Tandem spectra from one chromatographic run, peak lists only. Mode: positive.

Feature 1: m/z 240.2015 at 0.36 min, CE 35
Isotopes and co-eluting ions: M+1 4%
strong (>30%): 240.2025 51.9887 73.0473 199.7883

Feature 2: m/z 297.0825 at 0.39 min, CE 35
strong (>30%): 283.0314 267.0000 281.0521 73.0472
medium (5-30%): 91.0577 225.0436 265.0210 262.8355 209.0124 64.9305

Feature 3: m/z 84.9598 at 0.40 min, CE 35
strong (>30%): 72.4926 55.1271 57.6406 67.1889 70.4340 51.5182 56.4769

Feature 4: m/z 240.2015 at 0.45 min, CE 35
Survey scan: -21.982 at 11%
strong (>30%): 101.1525 173.5469 119.1826 58.4343 64.5317 66.4688 77.3149 194.7691 53.6386

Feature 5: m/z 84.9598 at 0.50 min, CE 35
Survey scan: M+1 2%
strong (>30%): 56.9650 79.7932 54.7231 74.1082 50.0599 65.8544 66.3779 51.1162

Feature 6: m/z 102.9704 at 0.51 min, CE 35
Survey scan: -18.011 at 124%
strong (>30%): 56.9651 84.9601
weak (<5%): 85.8688 96.8700

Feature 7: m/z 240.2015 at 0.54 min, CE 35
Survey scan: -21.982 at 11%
strong (>30%): 84.9600 72.0810 89.1076 157.1357 97.0876 82.0787

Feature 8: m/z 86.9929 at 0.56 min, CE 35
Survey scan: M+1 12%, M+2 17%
strong (>30%): 55.7604 53.7328 58.3113 51.6463 50.9782 58.3132

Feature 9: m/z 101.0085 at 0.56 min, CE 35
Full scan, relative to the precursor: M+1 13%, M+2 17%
strong (>30%): 55.0544 59.0494
medium (5-30%): 72.1346 84.1500 89.1311 78.6487 59.4714

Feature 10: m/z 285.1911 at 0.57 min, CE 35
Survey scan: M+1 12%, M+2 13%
strong (>30%): 145.0349 80.9481 57.0701 117.0400 149.9856 149.9959 200.0838 130.9766 99.9157 62.9784

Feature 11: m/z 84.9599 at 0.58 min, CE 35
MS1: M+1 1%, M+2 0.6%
strong (>30%): 56.9650 84.9599 61.9773

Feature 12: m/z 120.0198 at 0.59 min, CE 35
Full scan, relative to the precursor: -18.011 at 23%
strong (>30%): 86.9931 56.0863 56.0880 111.9901 104.0851

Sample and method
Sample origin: Vibrio cholerae
Acquired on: Thermo Fusion Orbitrap
Strain: N16961 background
Method: rp pos
Material: bacterial cells
Run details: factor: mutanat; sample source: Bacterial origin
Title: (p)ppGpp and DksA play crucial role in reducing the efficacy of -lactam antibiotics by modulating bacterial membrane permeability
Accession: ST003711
